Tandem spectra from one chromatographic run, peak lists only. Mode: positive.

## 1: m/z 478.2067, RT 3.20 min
strong (>30%): 302.1765 303.1781 304.1951
medium (5-30%): 112.0690 141.0086 175.1469 190.1216 192.9868 207.0465 215.0360 217.0356 223.1707 300.1638 300.2309 301.0110 302.1102 302.2414 305.0302 331.2082 334.1924 381.0160 382.7997 421.2718 456.9968 475.2017

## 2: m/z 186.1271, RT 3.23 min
strong (>30%): 163.1130
medium (5-30%): 75.0202 76.9982 121.0627 127.0873 128.9466 145.0980 146.1012 152.0386 163.0049 164.1160 165.0878 181.0133 181.1237 186.1254

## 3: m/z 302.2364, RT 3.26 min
strong (>30%): 85.0226 302.2320
medium (5-30%): 124.9860 144.9345 168.9256 182.9962 201.9224 204.1251 215.9282 233.1133 243.1587 280.9653 285.1405
weak (<5%): 124.1159 144.9877 193.0400 194.9247 205.9842 222.9125 244.1559 254.2504

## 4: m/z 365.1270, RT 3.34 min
strong (>30%): 208.0994 243.1372 271.1256 286.1457 303.0471 327.0358 345.0712
medium (5-30%): 213.0624 213.9523 247.1210 260.9790 269.2209 287.1500 298.9425 315.9970 318.1369 323.0484 355.1393

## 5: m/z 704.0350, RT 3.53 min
strong (>30%): 644.0061
medium (5-30%): 83.0163 83.0552 99.9834 151.8095 168.9807 177.1096 182.0590 245.0792 304.2766 318.8521 365.1302 365.1558 376.9967 378.9521 408.8456 460.8626 479.2011 514.0596 547.1537 587.0474 618.6910 639.0509 641.0712 644.9786 645.0177 646.0423 650.4214

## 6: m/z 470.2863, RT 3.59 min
strong (>30%): 470.2924
medium (5-30%): 117.9924 158.1540 215.1217 309.9611 368.9551 376.9368 405.9207 412.2865
weak (<5%): 274.9482 294.8811 329.8955 357.0666 365.1369 442.8242 459.0119

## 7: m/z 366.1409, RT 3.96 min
strong (>30%): 163.0802 366.1406
medium (5-30%): 112.9878 154.9440 243.0966 262.9156 271.0140 288.0980 306.9085 322.9654 341.2390 348.7588

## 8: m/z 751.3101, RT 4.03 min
strong (>30%): 437.1955 438.1943
medium (5-30%): 246.8510 320.9206 345.9814 364.8652 439.1621 439.1939 635.0435 651.0327 654.8687 677.9590 678.1172 685.0062 686.0146 704.9397 706.0348
weak (<5%): 254.9090 437.1251 441.0225 495.0106 642.9528 662.6064 663.1129 698.8174 710.9786 729.9268

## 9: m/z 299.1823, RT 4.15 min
strong (>30%): 299.1817
medium (5-30%): 191.9115 237.0490 237.1064 253.0436 253.1747 257.9858 279.8688 280.2313 294.9090
weak (<5%): 174.1019 182.9389 271.9474 274.9836 287.0297

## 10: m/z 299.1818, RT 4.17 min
strong (>30%): 299.1814
medium (5-30%): 129.0488 230.8510 277.0198 279.2394
weak (<5%): 239.1660 255.1591 257.2485 268.2696 275.0301 297.2414

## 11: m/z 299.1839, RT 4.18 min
strong (>30%): 299.1844
medium (5-30%): 83.0148 103.0420 120.9777 200.9496 201.1546 203.1773 228.0402 247.9629 253.1787

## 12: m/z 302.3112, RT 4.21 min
strong (>30%): 93.0635 178.9358 179.0251 183.8806 274.9150 284.2928 286.3024 295.8934

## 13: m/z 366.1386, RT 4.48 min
strong (>30%): 366.1366
medium (5-30%): 135.0980 192.9396 232.9142 243.1006 244.9779 268.9590 285.0986 287.0036 308.7596 362.7874

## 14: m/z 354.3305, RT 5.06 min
strong (>30%): 331.3058
medium (5-30%): 75.0167 95.0067 105.0343 129.0661 131.0831 141.0873 141.0997 141.1604 147.0823 147.1123 175.1299 195.0395 255.0288 265.2119 294.2702 295.2829 297.1339 312.2766 313.2920 314.2918 317.2900 329.2819 332.3037 335.2974 349.3111 350.3059 351.3114

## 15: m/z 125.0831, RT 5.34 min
strong (>30%): 115.9609 116.9651

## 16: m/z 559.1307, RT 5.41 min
strong (>30%): 559.1312
medium (5-30%): 357.0682 373.1037
weak (<5%): 221.1131 223.0606 225.0696 226.0387 227.0376 268.0847 288.0127 299.0604 299.0868 300.0663 303.1908 331.3033 339.1548 341.3793 355.0759 365.1368 370.8783 371.0971 373.0464 373.7941 374.0941 375.0921 422.9400 481.3929 557.3760

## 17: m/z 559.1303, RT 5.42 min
strong (>30%): 559.1307
medium (5-30%): 373.1009
weak (<5%): 181.1207 223.0609 225.0623 227.0428 235.9679 237.1086 281.0534 283.0548 285.0286 299.0741 301.0652 322.1637 337.1048 355.0633 357.0648 361.1950 365.0067 371.1022 372.1015 374.0875 374.1213 375.1213 390.9637 424.2142 488.0938 514.7726

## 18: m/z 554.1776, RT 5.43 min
strong (>30%): 223.0614 225.0462 297.0786 299.0637 355.0693 371.1019 373.0930 551.6385
medium (5-30%): 178.9680 222.7797 224.0601 227.0154 266.9972 281.0514 283.0502 285.0112 298.0968 300.0596 356.0839 357.0693 358.0688 359.0238 372.1049 374.0924 424.8675 446.1195 550.6248 552.6261

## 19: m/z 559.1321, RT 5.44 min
strong (>30%): 559.1333
medium (5-30%): 357.0684
weak (<5%): 75.0376 149.0363 158.9817 167.0597 209.0159 215.0804 218.9116 223.0702 258.8189 285.0078 287.0175 299.0781 301.0604 318.9872 322.9516 337.0989 338.1024 355.0703 358.0987 371.0526 372.1049 374.1003 375.1057 447.1343 467.1056 533.2097

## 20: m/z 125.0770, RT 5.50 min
strong (>30%): 101.9402

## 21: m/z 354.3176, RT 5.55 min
strong (>30%): 331.3021 354.3189
medium (5-30%): 76.9965 113.0747 117.0724 131.0845 165.0897 207.9132 295.2857 308.8950 313.2893 314.2908 332.3060 349.3136
weak (<5%): 75.0211 79.0145 98.0981 99.0556 99.1119 111.0542 121.0634 127.0877 153.1071 158.9617 233.0769 303.2702 311.2751 333.2863

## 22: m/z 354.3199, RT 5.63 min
strong (>30%): 131.0828 313.2932 331.3033 332.3055 354.3193
medium (5-30%): 80.9450 90.9711 113.0737 117.0656 121.0662 143.0819 160.1015 182.9374 236.9376 251.2709 253.2857 285.2611 314.2977 315.3156 321.2822 333.8304 349.3059 352.2896
weak (<5%): 111.0575 115.0577 129.0679 224.2466 234.2320

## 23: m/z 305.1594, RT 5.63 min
strong (>30%): 305.1559
medium (5-30%): 80.9449 192.9582 262.8242 280.8962 298.9099 303.1419
weak (<5%): 200.8562 248.1400 269.0384

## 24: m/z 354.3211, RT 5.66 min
strong (>30%): 313.2961 331.3029 354.3181
medium (5-30%): 76.9994 82.9347 85.0523 94.9906 99.0592 103.0535 131.0807 135.0774 183.2064 189.1244 202.9459 243.2148 295.2772 301.2886 313.9137 314.2951 316.3055 332.2708 332.3036 333.2925 336.1495 343.0279 349.3071 349.9506 350.3630

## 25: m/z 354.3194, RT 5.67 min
strong (>30%): 331.3027 354.3228
medium (5-30%): 76.9959 79.0149 95.0121 99.0589 111.0608 115.9605 117.0724 131.0877 133.0855 133.9724 147.0836 148.0811 251.2651 275.0724 275.2440 295.2840 297.1486 309.8971 313.2888 314.3054 332.2989 333.2682 351.8421 352.2379
weak (<5%): 80.9415 100.0475

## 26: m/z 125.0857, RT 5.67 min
strong (>30%): 84.0509 115.9595
medium (5-30%): 116.9665

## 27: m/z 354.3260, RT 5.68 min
strong (>30%): 331.3036 332.3048 354.3226
medium (5-30%): 75.0217 76.9948 97.0906 99.0522 121.0590 131.0828 147.0800 148.0809 175.1313 182.1261 183.9883 248.9925 252.1729 258.0332 268.2551 284.2287 288.0232 313.2906 314.2976 333.3034 349.3076 350.3333 352.2430
weak (<5%): 135.0803 294.9976

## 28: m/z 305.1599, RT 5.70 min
strong (>30%): 305.1579
medium (5-30%): 193.8817 217.1254 253.1358 298.9080
weak (<5%): 80.9398 113.0542 115.0711 154.9984 179.1433 188.1138 193.0126 219.0274 249.1040 252.8915 263.8354 264.8839 270.9156 280.9021 282.8960 286.1952

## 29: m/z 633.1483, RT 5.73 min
strong (>30%): 633.1506
medium (5-30%): 223.0641 225.0413 225.0640 297.0804 301.0620 337.1006 356.0738 357.0683 373.0907
weak (<5%): 165.1118 169.0071 286.0147 299.0709 318.0779 339.0153 343.0123 360.7502 361.0123 361.0559 371.1075 373.0545 374.0969 408.3123 408.7271 447.1176 449.1363 539.9717

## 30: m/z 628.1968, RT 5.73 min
strong (>30%): 355.0714 371.1032 372.1015 625.0406
medium (5-30%): 214.0823 223.0629 225.0391 267.0016 281.0506 285.0100 297.0909 299.0564 300.0544 309.2001 356.0768 357.0685 359.0316 359.0692 372.1511 373.0863 373.1125 374.0906 429.0928 430.0802 445.1192 446.0870 462.4587 624.0411

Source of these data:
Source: Homo sapiens
Mass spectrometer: maXis
Study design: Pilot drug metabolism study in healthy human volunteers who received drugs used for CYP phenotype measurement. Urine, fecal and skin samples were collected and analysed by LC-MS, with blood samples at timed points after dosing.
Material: urine
Clinical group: healthy
Study: DrugMetabolism
Accession: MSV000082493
